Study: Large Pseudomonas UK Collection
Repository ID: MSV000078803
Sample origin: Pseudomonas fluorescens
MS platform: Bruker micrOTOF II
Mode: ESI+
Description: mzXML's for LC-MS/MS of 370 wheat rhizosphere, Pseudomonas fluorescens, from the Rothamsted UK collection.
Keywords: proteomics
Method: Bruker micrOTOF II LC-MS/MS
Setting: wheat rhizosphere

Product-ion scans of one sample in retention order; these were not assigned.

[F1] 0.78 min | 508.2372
# Strong
227.1005,391.1985,419.1936,437.2020,508.2415
# Weak
228.1033,251.1351,392.2009,420.1993,438.2018,491.2362

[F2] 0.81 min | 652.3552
# Strong
217.1057,314.1584,339.1913,427.2392,634.3469,652.3566
# Weak
208.0956,244.1109,276.1558,315.1604,321.1804,322.1613,323.1631,332.1375,340.1989,419.2144,436.2397,635.3531

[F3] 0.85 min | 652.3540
# Strong
217.1044,314.1593,315.1585,322.1672,339.1900,634.3534,652.3608
# Weak
208.0927,244.1165,276.1566,294.1676,296.1470,303.1648,313.0910,321.1765,340.1881,391.2213,419.2143,427.2417,428.2428,436.2410,635.3471

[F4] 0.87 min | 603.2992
# Strong
197.1119,244.1142,245.1163,407.1786,603.3075
# Weak
169.1165,233.1149,261.1116,326.1536,360.1758,408.1799,504.2305,536.2607,537.2561,600.2515

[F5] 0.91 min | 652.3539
# Strong
314.1595,315.1629,339.1902,634.3467,652.3597
# Weak
208.0928,209.0817,211.1284,217.1051,244.1169,276.1561,321.1819,322.1660,323.1663,340.1988,391.2219,419.2119,427.2431,428.2502,437.2356,635.3489,636.3548

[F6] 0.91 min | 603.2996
# Strong
197.1146,244.1149,245.1165,261.1120,407.1821,603.3036
# Weak
147.0629,169.1193,217.0702,227.0901,233.1160,342.1709,346.1165,360.1795,408.1832,457.2310,489.2177,504.2344,505.2309,536.2595

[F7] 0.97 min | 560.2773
# Strong
203.0865,217.1053,231.0842
# Weak
218.1098,232.0850,316.1839,330.1917,360.1815

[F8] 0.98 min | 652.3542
# Strong
217.1030,314.1588,315.1601,322.1648,339.1876,634.3509
# Weak
208.0951,226.1042,244.1166,276.1576,321.1795,323.1628,409.2627,419.2181,427.2451,436.2412,440.2409,635.3489,636.3381

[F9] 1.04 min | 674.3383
# Strong
244.1158,245.1191,504.2351
# Weak
227.0867,233.1164,261.1120,505.2431

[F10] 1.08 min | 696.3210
# Strong
568.2654,696.3264
# Weak
318.1556,425.2076,471.2147,569.2726,651.3007,652.3133,679.3069

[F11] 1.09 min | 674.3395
# Strong
244.1164,245.1192,504.2352,505.2351
# Weak
227.0882,233.1157,261.1137,268.1543,407.1810

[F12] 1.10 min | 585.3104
# Strong
344.1700,345.1729,472.2310
# Weak
199.0979,200.0964,225.1108,226.1084,227.0878,229.1054,242.1378,247.1178,326.1573,338.1254,339.1951,346.1720,355.1469,357.1897,468.2339,469.2273,473.2308,486.2479,585.3176

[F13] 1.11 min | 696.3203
# Strong
568.2648,651.3090,696.3275
# Weak
244.1118,268.1516,308.1459,312.1771,425.2044,426.2083,471.2100,472.2140,522.2537,569.2667,570.2698,652.3123,679.2971

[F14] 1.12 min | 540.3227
# Strong
183.1322,330.1900,427.2450,428.2465
# Weak
184.1332,211.1295,244.1197,308.1779,525.2297

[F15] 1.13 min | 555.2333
# Strong
244.1169,245.1017,283.1324
# Weak
211.1322,227.0897,229.1392,246.1060,360.1800,408.1684,440.2461,553.3303

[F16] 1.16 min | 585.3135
# Strong
227.0907,344.1714,345.1741
# Weak
199.0937,226.1053,229.1056,242.1373,247.1162,326.1593,339.1894,355.1503,472.2308,486.2451,585.3165

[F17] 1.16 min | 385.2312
# Strong
155.0660,215.1258,272.1483
# Weak
216.1287,254.1376,255.1205,273.1496

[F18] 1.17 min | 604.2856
# Strong
169.1184,197.1155,227.0895,233.1157,261.1118,326.1595,360.1803,441.2234,461.2284,489.2244,490.2265,604.2922
# Weak
229.1084,234.1182,245.1015,262.1134,327.1619,342.1695,344.1669,361.1812,442.2262,462.2311

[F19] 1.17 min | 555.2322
# Strong
245.1015,283.1322
# Weak
244.1161,246.1045,284.1341,360.1799,408.1623

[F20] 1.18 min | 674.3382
# Strong
244.1158,245.1135,332.1390,344.1675,430.2213,504.2315,527.2736,546.3188
# Weak
226.1049,227.0895,233.1170,261.1158,268.1521,326.1584,403.2433,427.2400,428.2365,431.2182,441.2205,472.2291,528.2753,629.3525

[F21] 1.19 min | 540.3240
# Strong
330.1897,427.2446,428.2469
# Weak
183.1355,211.1303,308.1844,312.1783,540.3287

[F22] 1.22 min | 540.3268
# Strong
330.1912,427.2460,428.2475
# Weak
183.1347,211.1308,308.1859,312.1797,540.3300

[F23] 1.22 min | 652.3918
# Strong
244.1177,427.2462,440.2402
# Weak
169.1187,183.1343,185.1498,197.1153,200.1243,211.1306,213.1460,245.1151,308.1845,310.2016,330.1918,409.2648,428.2466,441.2416

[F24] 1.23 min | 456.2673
# Strong
197.1130,215.1230,226.1050,229.1400,242.1362,243.1232,260.1492,340.1763,357.2032,358.2011
# Weak
169.1201,170.1229,181.0834,183.1043,198.1096,227.1017,244.1171,298.1578,325.1784,341.1794,409.2343,456.2716

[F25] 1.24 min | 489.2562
# Strong
183.1346,211.1301,229.1412,233.1160,235.1291,261.1123,263.1273,279.1221,374.1951,376.1763
# Weak
136.0603,201.1092,212.1335,230.1424,234.1171,262.1117,264.1286,280.1245,375.1976,377.1786,392.2014,489.2607

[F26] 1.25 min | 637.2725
# Strong
217.1029,229.1409,314.1582,315.1600
# Weak
183.1331,211.1219,233.1173,245.1098,261.1074,263.1275,294.1712,296.1477,312.1461,316.1722,350.1619,351.1654,360.1785,376.1765,391.2186,419.2177,427.2406,594.3117

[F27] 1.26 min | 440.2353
# Strong
183.1344,211.1311,229.1413,326.1964,327.1999
# Weak
184.1398,212.1327,230.1442,276.1574,278.1387,321.1802,322.1619,324.2159,328.2000

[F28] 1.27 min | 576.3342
# Strong
178.1189,183.1341,211.1299,223.1406,229.1406,251.1385,326.1956,461.2759,576.3376
# Weak
206.1171,212.1318,224.1418,245.1157,252.1370,261.1100,324.2102,327.2003,328.2066,360.1784,433.2723,439.2859,462.2697

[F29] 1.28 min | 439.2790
# Strong
183.1353,211.1315,229.1422,324.2163,326.1972
# Weak
184.1390,212.1347,213.1411,230.1434,255.1592,325.2186,327.2004,439.2808

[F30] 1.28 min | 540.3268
# Strong
211.1307,330.1907,427.2461,428.2491
# Weak
183.1357,233.1371,308.1848,312.1809,540.3297

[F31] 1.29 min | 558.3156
# Strong
263.1292,360.1834,361.1849
# Weak
264.1313

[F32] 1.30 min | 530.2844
# Strong
229.1430,230.1463
# Weak
155.0661,217.1207,245.1185,274.1425,284.1266,286.1641,302.1391,360.1804,371.1970,376.2128,383.2186,399.1938,530.2898

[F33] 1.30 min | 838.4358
# Strong
229.1424,230.1032,245.1179,252.1240,263.1266,337.2165,338.2177,360.1815,365.2059,588.2932,594.3199,595.3212,609.3344,838.4469
# Weak
183.1346,197.1127,217.1202,244.1173,344.1750,376.2124,530.2856,610.3434

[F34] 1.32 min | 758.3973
# Strong
227.0896,344.1720,345.1741,588.2964,589.2995
# Weak
199.0930,217.1205,245.1151,247.1185,268.1548,326.1591,360.1802,387.2262,415.2230,471.2132,491.2415,530.2880,590.3018,659.3347,758.4053

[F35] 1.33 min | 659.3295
# Strong
263.1275,360.1823,361.1839
# Weak
199.1314,264.1323,459.2510

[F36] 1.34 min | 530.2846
# Strong
229.1419
# Weak
155.0662,230.1460,274.1437,284.1281,302.1372,376.2106

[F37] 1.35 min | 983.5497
# Strong
263.1279,296.1847,360.1812,361.1828,480.2714,525.2929,624.3657,625.3665,983.5546
# Weak
337.2089,365.2064,381.2016,395.2545,408.2082,409.1980,426.2248,459.2507,481.2714,507.2817,508.2719,606.3568,607.3474

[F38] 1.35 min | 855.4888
# Strong
263.1267,298.1656,360.1807,361.1836,397.2345,496.3033
# Weak
197.1129,264.1307,280.1523,296.1847,369.2380,395.2513,398.2350,459.2482,468.3071,478.2920,497.3048,855.4951

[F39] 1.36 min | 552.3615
# Strong
183.1348,211.1313,229.1425,324.2166,552.3654
# Weak
212.1336,230.1439,306.2050,325.2190,342.2267,421.2681,439.2806

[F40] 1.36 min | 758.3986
# Strong
227.0870,229.1377,263.1260,344.1708,345.1733,360.1811,361.1850,588.2941,589.2972
# Weak
197.1141,199.0918,217.1209,245.1127,268.1542,277.1566,296.1892,297.1812,415.2209,439.2820,491.2393,552.3659,758.4016

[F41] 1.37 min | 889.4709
# Strong
229.1423,286.1641,383.2188,384.2194,627.3453,628.3471,889.4818
# Weak
217.1201,230.1441,235.1304,245.1163,263.1263,337.2111,360.1807,399.1910,507.2520,530.2864,629.3474,790.4080,887.4279

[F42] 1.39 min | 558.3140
# Strong
263.1260,360.1794,361.1833
# Weak
195.0954,229.1365,230.1447,264.1304

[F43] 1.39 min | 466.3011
# Strong
319.2300,337.2415,338.2445,412.2741,413.2761
# Weak
199.1334,209.1193,211.1341,213.1505,227.1378,241.1753,277.1832,293.2132,295.2205,309.2393,320.2329,414.2795,430.2843

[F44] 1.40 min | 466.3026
# Strong
319.2309,337.2428,338.2439,412.2745,413.2762
# Weak
199.1343,209.1192,211.1331,213.1485,225.1491,227.1357,241.1750,293.2141,295.2187,309.2400,320.2331,414.2787,430.2843

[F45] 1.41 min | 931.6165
# Strong
337.2416,412.2749,413.2761,430.2852,431.2865,448.2953,466.3065
# Weak
319.2303,338.2441,414.2790,449.2994,467.3104

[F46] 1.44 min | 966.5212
# Strong
263.1252,360.1806,361.1815,409.1993,504.2607,505.2595,508.2678
# Weak
229.1411,292.1135,310.1250,381.2009,382.2050,412.2721,413.2777,430.2850,431.2874,473.2592,488.2899,501.2686,503.2452,509.2661,607.3328

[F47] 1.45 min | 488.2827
# Strong
488.2877
# Weak
319.2332,332.9850,337.2456,338.2495,412.2723,413.2579,414.2654,450.2254,468.2445,470.2757,471.2798,486.2443

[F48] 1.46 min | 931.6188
# Strong
337.2430,412.2760,413.2766,430.2859,448.2962,466.3076
# Weak
319.2305,338.2446,414.2787,431.2877,449.2977,467.3101

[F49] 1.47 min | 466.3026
# Strong
319.2309,337.2428,338.2451,412.2755,413.2765
# Weak
199.1335,209.1189,211.1345,213.1497,227.1359,293.2143,295.2201,320.2338,414.2797,430.2840

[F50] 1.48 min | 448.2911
# Strong
209.1166,293.2131,319.2285,337.2409,338.2444,412.2714,413.2752
# Weak
158.0647,197.1187,199.1347,210.1166,211.1346,213.1460,225.1498,227.1366,229.1424,241.1680,263.1645,266.2758,277.1866,309.2456,320.2367

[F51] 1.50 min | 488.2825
# Strong
488.2888
# Weak
209.1221,319.2258,320.2362,332.9982,337.2420,338.2393,412.2715,413.2601,414.2651,422.2271,430.2838,431.2716,450.2292,452.2637,470.2740,471.2812,486.2452

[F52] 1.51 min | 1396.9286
# Strong
412.2762,413.2766,430.2858,431.2877,448.2961,466.3081,467.3112,931.6301
# Weak
337.2422,449.2990,468.3119,932.6319,933.6342

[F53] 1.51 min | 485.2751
# Strong
319.2300,337.2395,412.2732,413.2691,430.2850,470.2710
# Weak
213.1440,227.1314,295.2227,320.2337,338.2423,406.2291,414.2742,424.2422,431.2701,468.2333

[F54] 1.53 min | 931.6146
# Strong
337.2429,412.2766,413.2763,430.2876,431.2870,448.2969,466.3080
# Weak
319.2312,338.2455,414.2784,449.2990,467.3104

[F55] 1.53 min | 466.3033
# Strong
319.2309,337.2428,338.2454,412.2751,413.2763
# Weak
199.1334,209.1193,211.1337,213.1484,225.1495,227.1367,241.1741,293.2139,295.2191,320.2335,430.2833

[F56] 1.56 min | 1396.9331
# Strong
412.2737,413.2771,430.2849,431.2885,448.2930,466.3057,467.3092,931.6229
# Weak
337.2412,449.3006,468.3111,932.6269,933.6281

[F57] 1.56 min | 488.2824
# Strong
488.2888
# Weak
319.2369,332.9979,337.2414,338.2479,412.2710,413.2567,414.2592,468.2420,470.2781,471.2825,486.2436

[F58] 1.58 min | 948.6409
# Strong
412.2729,430.2841,466.3053,488.2883
# Weak
337.2416,413.2748,431.2817,448.2941,449.2978,467.3081,489.2920,504.2542

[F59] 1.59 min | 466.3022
# Strong
319.2305,337.2414,338.2456,412.2742,413.2761
# Weak
199.1348,209.1188,211.1343,213.1497,225.1485,227.1344,229.1465,239.1671,241.1755,243.1622,263.1649,293.2160,295.2186,309.2403,320.2344,414.2781,430.2835

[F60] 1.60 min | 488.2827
# Strong
488.2874
# Weak
413.2595,470.2782,471.2694,486.2491
